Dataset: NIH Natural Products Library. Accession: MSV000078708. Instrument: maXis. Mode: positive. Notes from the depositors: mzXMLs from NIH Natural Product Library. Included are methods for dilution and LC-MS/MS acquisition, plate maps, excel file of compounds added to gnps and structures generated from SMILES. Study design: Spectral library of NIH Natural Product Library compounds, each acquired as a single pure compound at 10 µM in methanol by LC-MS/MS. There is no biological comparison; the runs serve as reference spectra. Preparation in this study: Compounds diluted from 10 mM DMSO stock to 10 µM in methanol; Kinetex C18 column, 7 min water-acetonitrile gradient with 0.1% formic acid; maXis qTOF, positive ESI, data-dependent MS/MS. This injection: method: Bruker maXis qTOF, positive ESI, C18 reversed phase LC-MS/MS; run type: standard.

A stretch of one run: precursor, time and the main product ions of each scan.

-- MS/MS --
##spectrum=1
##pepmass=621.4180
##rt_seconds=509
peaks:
122.9557: 12
175.9655: 12
228.1581: 13
240.9654: 16
242.9560: 10
242.9777: 12
243.9622: 12
265.9677: 13
280.8479: 17
284.8142: 15
309.3223: 14
311.3003: 12
312.2917: 14
323.1674: 14
340.3693: 14
343.1304: 10
350.8976: 12
368.2339: 11
397.7484: 10
415.2834: 8
442.3745: 10
444.3315: 8
451.9532: 10
489.3594: 12
533.4618: 14
546.1780: 12
551.3859: 8
572.4216: 10
573.4983: 9
604.0603: 11
618.4688: 11
618.8291: 10
619.4285: 34
619.4752: 11
621.4211: 100

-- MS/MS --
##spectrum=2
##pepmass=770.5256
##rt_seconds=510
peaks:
106.0846: 14
108.0804: 100
109.0797: 60
112.0551: 12
129.9856: 12
147.1135: 14
158.9651: 12
197.9699: 13
200.9804: 13
209.9233: 12
220.0341: 13
226.9540: 43
256.0810: 13
317.1674: 12
360.9475: 14
370.1888: 14
380.9886: 16
382.3261: 14
402.9539: 12
417.0139: 19
437.2946: 16
438.7909: 12
439.2413: 14
441.7434: 12
446.4156: 14
495.2611: 20
504.4173: 13
506.3322: 12
540.3434: 14
551.3403: 12
569.4552: 13
607.3923: 20
667.3188: 14
685.4301: 42
686.4366: 31
767.5196: 12

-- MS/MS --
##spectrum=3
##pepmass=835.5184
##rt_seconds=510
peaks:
134.9239: 9
135.0881: 7
145.1294: 10
154.0894: 8
158.9611: 10
171.0947: 14
172.1130: 25
173.0397: 7
173.0795: 100
173.1099: 14
174.0821: 9
175.0956: 8
175.1227: 23
176.0741: 8
176.1434: 15
177.1411: 8
226.9537: 24
236.9938: 7
246.1592: 7
306.8844: 8
329.2428: 7
358.1531: 9
362.9313: 12
387.2922: 7
435.1797: 7
490.2941: 8
501.8414: 7
573.9522: 9
685.4380: 26
721.5227: 8
766.0591: 7
802.5425: 9
831.6170: 8
832.5963: 10
833.5791: 8
833.6135: 8

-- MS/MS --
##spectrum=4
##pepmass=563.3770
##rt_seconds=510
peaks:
143.9378: 24
156.0797: 23
158.9630: 19
169.0520: 19
184.8890: 18
186.8861: 19
226.8737: 11
226.9530: 18
229.2512: 15
242.1227: 12
269.2567: 18
276.1255: 28
281.2954: 14
282.2841: 16
284.0433: 12
303.1374: 16
315.7794: 11
370.2309: 12
386.1884: 16
428.7516: 12
432.9695: 17
490.4308: 9
503.2959: 12
526.4346: 11
543.4568: 10
543.4893: 12
554.3117: 16
559.5060: 14
559.9725: 12
560.4011: 10
560.5032: 14
560.5312: 23
560.9761: 12
561.3295: 12
561.4017: 84
563.3837: 100

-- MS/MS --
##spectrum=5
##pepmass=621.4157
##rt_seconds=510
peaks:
123.1149: 27
148.9473: 14
158.9573: 19
168.9377: 22
226.9516: 24
241.9586: 19
244.9553: 14
282.2811: 14
307.1634: 23
311.2838: 20
311.3108: 24
312.3124: 16
316.0589: 20
322.1491: 15
338.3258: 16
341.0292: 16
341.3748: 18
347.1651: 16
356.7571: 20
357.1369: 17
385.1996: 15
409.2830: 16
431.2608: 17
451.3069: 14
487.2229: 18
488.3218: 17
495.3176: 16
551.2421: 19
578.3281: 15
583.4559: 19
597.0041: 16
604.6877: 17
612.8392: 16
618.4255: 20
619.4399: 35
621.4219: 100

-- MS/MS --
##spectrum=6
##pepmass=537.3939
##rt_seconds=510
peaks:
116.0530: 77
126.9784: 77
129.9854: 80
157.0759: 59
158.9598: 73
180.0018: 59
197.9755: 55
200.8676: 54
215.7829: 66
239.0880: 73
244.7996: 57
253.8817: 55
260.7617: 48
265.9650: 79
267.0242: 75
267.1706: 50
273.8285: 64
281.2989: 89
288.7954: 54
296.8087: 71
299.0554: 59
299.0932: 88
300.0716: 63
305.1541: 100
328.9612: 57
334.7950: 73
343.1495: 54
371.1659: 84
383.3503: 75
409.1904: 50
435.1838: 50
479.8094: 84
499.2188: 95
535.3148: 57

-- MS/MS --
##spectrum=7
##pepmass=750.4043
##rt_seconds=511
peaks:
315.0597: 3
387.2076: 2
487.1853: 2
521.2242: 3
631.4288: 3
653.3210: 6
654.3253: 2
655.3181: 3
685.4357: 4
693.3491: 23
694.3554: 12
695.3484: 12
696.3534: 4
709.3824: 100
710.3848: 49
711.3809: 46
712.3831: 18
713.3862: 5

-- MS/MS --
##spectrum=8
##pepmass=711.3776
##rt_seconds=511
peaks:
135.0023: 32
158.9640: 32
226.9474: 40
234.8907: 32
242.9070: 40
264.8466: 35
274.1581: 32
302.1716: 29
319.7710: 34
363.1825: 33
371.1695: 41
371.1832: 52
381.7584: 39
382.1824: 32
383.1404: 58
384.1562: 29
439.1499: 40
439.1982: 100
440.2314: 53
495.2679: 83
496.2721: 32
551.3248: 70
552.3409: 47
607.4042: 48
608.3959: 41
625.4778: 31
635.4474: 35
662.4337: 40
665.9319: 31
687.4678: 47
695.3667: 32
708.4617: 42
708.5749: 33
709.3753: 67
709.4551: 30
709.6328: 32

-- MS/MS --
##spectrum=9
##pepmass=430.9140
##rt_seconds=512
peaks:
118.0687: 45
122.0968: 21
156.0052: 37
158.9624: 100
171.0662: 29
184.8864: 30
185.1463: 16
216.9247: 29
226.1430: 17
226.9608: 23
255.0661: 26
262.9616: 29
309.2706: 18
311.2925: 47
312.2926: 60
327.1338: 23
345.2729: 28
361.2600: 19
371.1509: 26
429.3137: 74

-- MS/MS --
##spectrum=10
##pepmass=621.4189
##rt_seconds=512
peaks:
156.9538: 10
158.9574: 11
158.9800: 13
163.0103: 17
170.9230: 11
207.8782: 11
226.9518: 12
243.9411: 13
264.1992: 9
271.1544: 16
293.2195: 11
309.3196: 13
313.3053: 13
337.3566: 11
341.3750: 10
343.1276: 10
401.8962: 10
408.3980: 11
472.9766: 12
485.2966: 11
526.1153: 10
539.4235: 10
572.4279: 10
572.5612: 10
576.8936: 10
577.1422: 9
579.3365: 9
581.7029: 11
605.5107: 11
617.9596: 9
618.3258: 11
618.4401: 13
618.4584: 11
619.3004: 17
619.4302: 20
621.4191: 100

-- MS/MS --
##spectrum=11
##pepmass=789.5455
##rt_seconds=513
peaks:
105.0696: 12
115.9031: 12
122.0967: 32
123.0944: 15
124.0882: 17
127.0884: 22
129.9978: 11
130.1604: 56
162.0968: 11
183.1153: 13
188.0810: 11
189.0890: 11
207.1018: 11
217.0857: 21
219.1288: 11
236.8009: 13
249.1109: 11
251.0854: 11
279.0854: 17
282.1499: 13
351.2116: 12
378.8241: 11
382.1939: 11
429.9724: 12
495.2733: 29
496.2668: 15
551.3293: 13
562.3393: 13
608.4083: 13
678.4211: 19
709.3723: 12
729.5089: 22
730.5376: 21
786.5883: 18
787.5903: 12
789.5487: 100

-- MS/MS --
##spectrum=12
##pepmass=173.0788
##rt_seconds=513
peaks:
115.0543: 33
128.0531: 26
132.0839: 70
143.0605: 30
144.0843: 42
145.0774: 38
146.0848: 36
155.0595: 31
156.0847: 23
157.0758: 42
157.0853: 40
158.0928: 19
159.1000: 100
160.1011: 31

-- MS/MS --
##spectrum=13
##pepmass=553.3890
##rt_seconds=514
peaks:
138.1331: 11
184.8782: 10
196.9911: 10
200.9523: 10
213.0092: 10
226.9616: 16
270.2787: 14
284.2576: 13
298.3416: 21
301.2657: 8
305.9752: 10
311.3117: 9
313.1854: 10
315.1857: 9
316.1758: 8
332.0731: 10
345.2543: 10
366.2514: 8
369.2131: 9
372.1714: 12
482.2914: 11
486.3141: 9
492.2309: 9
497.9346: 11
528.1028: 11
538.4854: 14
550.6273: 55
550.7844: 12
551.3614: 20
551.5741: 11
551.6362: 23
553.3903: 100

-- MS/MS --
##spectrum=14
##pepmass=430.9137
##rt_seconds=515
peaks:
158.9647: 60
184.8836: 39
198.0988: 32
226.9547: 41
279.1899: 4
311.2961: 100
312.1156: 34
312.2896: 12
313.1960: 7
313.3087: 11
340.8456: 4
343.2271: 25
358.1721: 28
388.2761: 38
405.1945: 29
428.3438: 49
429.2726: 35
429.3239: 64

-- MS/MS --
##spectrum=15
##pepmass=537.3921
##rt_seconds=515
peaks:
122.1080: 59
131.8644: 54
147.0674: 53
149.0447: 100
158.9648: 48
161.0166: 54
163.1297: 44
177.0898: 58
197.9700: 51
200.8930: 54
209.1024: 44
225.0428: 58
233.0305: 73
239.0997: 47
244.8371: 56
252.8807: 63
256.2658: 48
281.0550: 82
282.0305: 48
282.0639: 44
282.2761: 64
284.0361: 48
296.9151: 46
297.3096: 53
300.0682: 59
325.9972: 48
327.9730: 53
365.1591: 46
370.3651: 49
385.2153: 63
391.2505: 47
405.3668: 62
497.2798: 53
517.3369: 47
534.3597: 46
537.3857: 78

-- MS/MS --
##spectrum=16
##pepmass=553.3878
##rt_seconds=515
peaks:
122.1056: 11
124.0819: 9
183.0776: 10
191.1053: 9
200.8592: 8
236.1337: 7
255.2345: 17
281.2756: 15
282.9269: 9
298.3125: 10
298.3480: 22
299.3412: 7
307.1949: 7
311.2968: 8
312.3055: 8
313.1854: 20
332.1928: 9
357.1746: 8
365.2428: 10
369.2087: 8
384.1998: 7
385.1957: 9
436.5344: 8
440.3976: 10
494.4765: 8
494.9458: 7
498.2421: 8
517.3640: 7
518.3287: 11
550.6130: 16
550.6497: 27
551.2609: 10
551.2976: 12
551.3605: 8
551.6490: 20
553.3903: 100

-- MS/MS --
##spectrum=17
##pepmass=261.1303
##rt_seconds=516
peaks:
107.0887: 52
160.0835: 54
227.0578: 73
230.0414: 70
234.1347: 68
249.1410: 44
259.1387: 56
261.1301: 100

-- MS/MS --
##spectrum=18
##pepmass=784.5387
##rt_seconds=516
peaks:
97.9166: 17
118.1184: 14
122.0594: 15
122.0968: 100
123.0987: 31
124.0882: 32
149.0567: 15
158.9642: 14
171.0768: 16
205.8572: 14
226.9525: 29
233.0831: 24
243.9418: 18
244.1804: 14
251.0956: 16
255.1528: 15
272.1712: 19
279.0893: 24
300.1570: 15
319.1555: 15
346.1570: 14
359.2200: 16
373.1511: 16
373.7934: 16
453.3007: 17
477.3365: 16
495.2551: 14
505.2789: 39
584.5335: 15
674.4806: 14
680.4938: 17
727.5551: 16
728.5110: 17
729.5260: 19
729.5331: 26
781.5186: 15

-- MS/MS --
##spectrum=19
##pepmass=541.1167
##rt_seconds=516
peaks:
129.9924: 18
132.9890: 9
135.0011: 15
167.1142: 7
168.0624: 8
184.8859: 10
184.9053: 11
216.1017: 8
250.7741: 8
255.1173: 7
293.9969: 7
300.3579: 8
309.1208: 8
313.7774: 11
319.3226: 8
324.1706: 7
345.2050: 9
345.2580: 9
374.2668: 9
404.3296: 9
433.1022: 8
441.2214: 40
442.0029: 8
442.2277: 17
458.7067: 7
488.8499: 8
495.1140: 8
495.2425: 8
495.6722: 8
497.2812: 100
498.2819: 31
499.2704: 11
515.3068: 8
516.3052: 8
534.3920: 8
539.3419: 10

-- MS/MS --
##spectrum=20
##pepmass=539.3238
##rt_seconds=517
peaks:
129.9920: 10
135.0140: 7
149.0639: 5
203.0482: 5
204.0989: 5
235.0441: 7
242.7765: 5
270.9870: 5
282.0437: 5
283.2751: 5
299.0656: 7
300.0680: 5
309.1163: 5
327.3676: 5
416.0266: 5
427.2239: 7
441.2142: 34
442.2162: 11
443.2337: 5
449.4695: 6
484.3933: 5
494.6710: 5
497.1131: 5
497.2794: 100
497.3431: 6
498.1920: 5
498.2812: 30
499.2766: 19
499.3088: 6
515.2609: 5
536.6019: 5
536.8052: 6
537.2480: 7
537.3555: 10
537.3959: 7
539.3240: 13

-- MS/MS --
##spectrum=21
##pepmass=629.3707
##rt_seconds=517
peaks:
109.1020: 11
116.1474: 9
129.9901: 13
169.9900: 11
175.1641: 9
175.9500: 9
217.1180: 13
225.8855: 9
228.8324: 12
230.9206: 12
252.8679: 12
255.2376: 9
270.2536: 9
275.0847: 11
283.2650: 10
297.0418: 10
343.2158: 9
351.9652: 9
357.1519: 11
358.1334: 12
359.1443: 11
403.8533: 11
424.2817: 9
426.9195: 11
432.7500: 9
490.4527: 12
497.2595: 11
563.2645: 9
563.3716: 10
566.8601: 10
598.8859: 15
626.6399: 11
627.3904: 9
627.4599: 12
627.6494: 15
629.3674: 100

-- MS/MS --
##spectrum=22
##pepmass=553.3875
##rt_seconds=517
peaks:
98.1017: 25
123.0376: 20
153.8745: 20
156.9910: 23
158.9648: 20
165.0928: 24
171.1806: 21
181.9858: 17
216.9275: 21
226.8976: 23
226.9606: 16
239.1433: 23
243.9408: 16
252.8837: 21
255.2376: 24
283.2580: 25
291.1440: 16
293.1851: 20
298.3419: 21
301.0376: 25
311.2791: 17
312.2033: 17
313.1888: 21
321.2137: 22
369.2244: 21
449.2458: 22
455.3579: 27
479.2645: 22
489.4482: 26
496.3811: 20
508.2866: 19
537.4279: 19
550.6346: 100
551.3678: 81
551.6335: 30
553.3913: 80

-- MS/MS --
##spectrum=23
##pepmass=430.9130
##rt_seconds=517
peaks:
107.9740: 34
109.0792: 54
150.9384: 21
158.9659: 37
191.0089: 34
209.0677: 50
226.9589: 38
227.0296: 38
228.0293: 27
235.1528: 5
243.8849: 14
278.8324: 5
296.0992: 33
309.2843: 22
311.2929: 100
312.3000: 67
313.2521: 36
328.9828: 15
383.1826: 14
386.1336: 37
395.2899: 5
405.9077: 26
429.1472: 28
429.2229: 29
429.3137: 99

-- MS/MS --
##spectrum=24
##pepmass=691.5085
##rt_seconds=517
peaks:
158.9638: 21
173.0787: 12
175.0851: 13
175.1235: 16
210.0790: 13
226.9543: 14
262.1873: 14
281.0952: 13
282.2643: 14
309.2748: 17
309.9812: 12
311.3024: 12
325.1495: 13
352.8077: 12
354.1154: 13
355.1837: 17
437.7492: 14
456.7988: 13
461.3317: 12
465.2408: 24
505.3116: 12
571.2756: 13
577.3594: 13
579.3925: 24
579.5348: 14
580.4037: 17
627.4150: 15
632.7205: 15
657.7390: 12
659.3070: 13
665.4332: 15
687.5830: 12
688.4434: 36
689.4249: 14
689.5013: 58
691.5097: 100

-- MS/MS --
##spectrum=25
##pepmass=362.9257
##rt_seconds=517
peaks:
117.0134: 17
124.0818: 54
158.9658: 100
167.0575: 43
209.1425: 49
226.9587: 58
230.1440: 47
248.1115: 27
268.3038: 33
269.0574: 45
284.1433: 58
359.0953: 35
360.1861: 41
361.2105: 33

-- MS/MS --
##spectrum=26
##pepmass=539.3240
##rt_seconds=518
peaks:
123.0352: 6
129.9877: 6
132.9888: 5
162.0484: 7
184.8944: 6
185.8860: 7
197.9809: 6
207.0322: 6
219.9010: 5
221.0831: 7
226.9484: 6
232.9816: 5
242.1472: 6
255.2374: 6
283.1710: 8
300.0643: 6
302.2679: 7
309.1265: 5
368.2075: 6
376.1824: 8
401.1417: 8
405.1939: 7
441.2191: 51
442.2172: 9
458.3694: 7
484.2659: 7
495.2949: 5
497.2802: 100
498.0716: 6
498.2833: 47
499.2919: 8
516.4628: 6
525.8450: 6
536.3000: 11
537.3865: 14
539.3217: 24

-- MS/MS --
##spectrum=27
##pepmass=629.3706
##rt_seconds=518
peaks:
158.9671: 9
191.9368: 8
240.0859: 7
243.9375: 7
265.9615: 6
269.2596: 11
283.2620: 8
289.1672: 8
337.8643: 6
341.3633: 7
353.8119: 7
357.1478: 7
357.6971: 8
358.1603: 7
375.2796: 6
397.1615: 7
399.7836: 10
421.8025: 6
449.7307: 7
461.3441: 7
467.4172: 6
484.4455: 7
511.8191: 7
547.4024: 6
561.3857: 7
563.3680: 14
589.2675: 8
606.1954: 6
619.3743: 7
626.3744: 7
626.4133: 7
626.8911: 7
627.3596: 8
627.6089: 7
629.3724: 100

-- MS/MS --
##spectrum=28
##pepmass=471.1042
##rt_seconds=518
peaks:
116.0500: 100
117.0564: 25
128.1066: 33
129.9928: 48
158.9646: 29
171.8659: 15
172.1177: 97
172.2001: 19
173.1219: 33
183.0612: 33
203.0083: 18
210.1914: 44
217.1325: 34
240.2339: 40
241.1788: 33
242.9810: 21
267.1182: 27
311.2788: 20
321.0886: 24
344.9876: 25
382.2790: 38
414.3351: 24
415.2512: 18
468.4160: 7
469.3210: 15
469.3869: 40

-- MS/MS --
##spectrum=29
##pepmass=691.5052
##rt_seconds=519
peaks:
129.9900: 17
158.9621: 14
217.1091: 12
222.0726: 16
243.9251: 14
243.9499: 14
257.1934: 17
265.1409: 13
265.9680: 13
267.1996: 16
282.2942: 13
291.1301: 14
297.2165: 14
299.9230: 13
309.2735: 14
311.2979: 18
313.1709: 14
337.1440: 12
357.1440: 12
378.9049: 11
385.8048: 14
409.2101: 13
465.2596: 12
466.2518: 25
498.9248: 17
513.3286: 12
543.4283: 12
573.8563: 13
587.5102: 18
620.5289: 13
621.5556: 12
629.5649: 12
688.4405: 19
689.3632: 12
689.5075: 52
691.5057: 100

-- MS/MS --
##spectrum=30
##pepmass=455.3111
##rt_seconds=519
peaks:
125.0991: 79
183.0666: 67
184.8915: 55
201.1237: 60
221.1187: 47
224.0523: 55
236.1609: 76
279.0935: 74
293.1133: 53
296.3456: 67
301.1548: 100
329.1775: 78
365.2765: 67
367.2457: 64
371.1502: 14
372.1631: 28
385.1796: 72
389.1820: 81
413.3270: 52
453.3043: 45
453.3848: 47

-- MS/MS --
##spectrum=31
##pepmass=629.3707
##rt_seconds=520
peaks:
105.0717: 12
122.0969: 11
158.9650: 11
173.1603: 11
181.0904: 15
213.9568: 13
245.1363: 17
265.9232: 11
285.2654: 11
287.1037: 13
301.1002: 11
308.2950: 11
311.1181: 14
311.3006: 12
357.1336: 20
371.2393: 16
377.2688: 11
411.1620: 11
423.2886: 11
463.3095: 11
466.7731: 13
491.2692: 12
505.6971: 14
533.3531: 13
561.4153: 11
582.5869: 11
585.3716: 14
592.3843: 13
593.2953: 12
598.9418: 11
626.3098: 11
626.3695: 14
627.3949: 14
627.4266: 12
627.5057: 12
629.3766: 100

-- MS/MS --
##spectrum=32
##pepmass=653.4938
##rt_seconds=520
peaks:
99.0444: 15
117.8396: 16
118.0904: 11
134.0931: 11
136.0082: 10
137.1409: 11
154.0279: 10
158.9660: 17
226.9586: 12
231.1206: 14
239.1529: 13
243.9492: 19
253.1405: 12
270.9808: 15
283.2672: 16
297.2802: 11
320.1201: 13
353.1803: 10
367.2809: 11
388.2490: 10
391.2548: 10
397.2695: 12
439.2085: 12
442.8909: 10
446.7527: 14
458.3406: 11
476.1723: 11
520.1932: 11
572.3568: 12
610.8659: 11
620.4114: 12
650.3997: 12
650.4318: 24
650.5136: 10
651.9442: 12
653.4921: 100

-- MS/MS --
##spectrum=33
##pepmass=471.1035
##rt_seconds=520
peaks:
108.8549: 12
116.0538: 62
128.1430: 15
129.9857: 13
134.0193: 15
135.1761: 7
158.0929: 16
172.1168: 100
173.1273: 20
174.1097: 14
184.8946: 12
186.0303: 14
197.9708: 15
199.9746: 9
200.1267: 11
213.1657: 13
268.0337: 8
284.0364: 19
288.0454: 18
302.2894: 17
305.2101: 15
323.1612: 17
366.2975: 15
366.3699: 10
371.1511: 13
393.1546: 11
403.4460: 12
446.7821: 8
453.4664: 11
468.2965: 14
469.3812: 35
471.1039: 19

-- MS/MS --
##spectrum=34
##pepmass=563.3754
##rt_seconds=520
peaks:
107.9680: 11
122.0947: 8
134.9957: 9
158.9651: 8
175.9555: 9
185.8837: 8
191.0532: 7
202.1845: 7
203.0684: 9
252.8714: 8
270.2507: 8
281.2992: 8
282.2779: 7
283.2889: 9
287.1408: 9
289.1853: 8
338.8572: 7
359.8770: 9
373.1553: 7
391.2155: 10
408.8246: 7
412.1918: 7
422.6746: 10
423.1985: 8
426.0570: 7
454.3738: 7
465.7889: 8
467.3365: 8
499.2816: 7
499.3795: 7
501.0175: 7
560.3124: 8
560.3878: 8
561.3925: 33
561.5237: 8
563.3813: 100

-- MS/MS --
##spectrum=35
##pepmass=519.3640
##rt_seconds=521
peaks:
129.9883: 10
133.0927: 13
165.0935: 13
184.8869: 20
185.0439: 12
219.9611: 10
228.9598: 8
231.0663: 10
252.8815: 11
277.8191: 15
287.1583: 11
296.3333: 13
352.0823: 15
359.1872: 10
385.3259: 6
386.1742: 12
407.2430: 26
407.2938: 12
408.2513: 15
419.2903: 10
431.2045: 8
455.3257: 10
457.3196: 8
458.3332: 7
476.3341: 12
483.1301: 8
513.2859: 9
515.7101: 9
516.3990: 8
517.3023: 10
517.3851: 30
517.8300: 13
519.3664: 100

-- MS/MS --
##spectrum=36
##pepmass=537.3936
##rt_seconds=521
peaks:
122.0928: 84
123.0910: 45
129.9838: 67
153.8628: 53
169.0370: 73
181.9543: 75
184.8869: 70
199.0867: 83
206.1492: 78
221.9788: 80
230.1660: 73
239.1504: 48
259.0781: 58
295.1593: 56
299.2974: 48
302.8128: 64
311.2241: 62
320.1422: 53
370.2246: 61
379.7904: 58
381.3241: 52
383.3243: 52
385.1423: 59
391.0943: 75
417.0193: 53
437.1805: 52
442.3852: 66
447.2923: 59
457.3196: 52
489.2696: 56
497.3069: 78
500.2661: 53
534.8354: 73
535.3051: 56
535.4064: 59
537.3982: 100

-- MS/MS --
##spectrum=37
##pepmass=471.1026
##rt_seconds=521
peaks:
106.8585: 38
116.0556: 96
124.0512: 46
132.9871: 23
139.9171: 35
143.9598: 32
158.0232: 40
159.1084: 48
161.1408: 40
170.9760: 25
171.0614: 58
172.1172: 100
173.1180: 50
188.0559: 39
197.9818: 28
206.0806: 32
227.1804: 30
268.1777: 43
279.9329: 24
280.0928: 33
284.0135: 29
286.0363: 21
288.0156: 37
312.3065: 25
357.2134: 36
369.1072: 29
431.3120: 29
438.2299: 28
443.1432: 32
462.2872: 23
469.1378: 23
469.3106: 25
469.3853: 58
469.4267: 32
471.0970: 22

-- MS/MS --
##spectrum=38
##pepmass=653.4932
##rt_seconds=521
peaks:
107.9620: 14
139.9124: 14
151.8769: 14
158.9583: 17
158.9746: 10
187.9331: 12
216.9312: 12
226.9516: 29
243.8516: 11
252.1572: 12
259.9277: 13
283.2559: 12
297.2822: 15
302.1033: 12
311.2908: 26
323.3122: 11
325.1754: 13
343.1292: 12
351.9665: 11
371.1481: 14
383.1841: 12
391.3305: 14
398.3637: 12
405.0716: 18
413.0255: 19
454.3239: 11
464.9012: 16
497.8119: 15
517.3883: 14
517.4698: 15
577.2346: 10
604.4155: 11
609.4907: 11
620.4029: 15
651.4379: 15
653.5002: 100

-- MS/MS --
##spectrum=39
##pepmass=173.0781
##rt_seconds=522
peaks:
142.0652: 26
143.0705: 35
144.0888: 11
145.0770: 32
145.0823: 30
145.0896: 37
146.0641: 34
146.8107: 9
156.0802: 31
157.0789: 30
158.1433: 11
159.0931: 31
159.1360: 11
160.1039: 100
161.0095: 9

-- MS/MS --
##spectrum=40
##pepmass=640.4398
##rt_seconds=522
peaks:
108.0820: 11
129.9883: 9
158.9679: 11
165.0142: 11
184.0678: 10
184.8856: 10
207.0217: 13
216.9224: 11
218.9321: 14
240.1548: 11
249.1072: 10
256.2316: 9
283.2665: 39
284.2729: 16
285.2694: 12
300.1554: 10
313.3062: 14
370.8184: 14
371.1634: 10
377.2657: 12
425.9060: 12
430.9235: 9
438.2673: 11
491.3762: 10
606.8746: 12
621.4246: 9
626.1418: 12
637.3923: 9
638.4951: 11
638.6168: 9
640.4453: 100
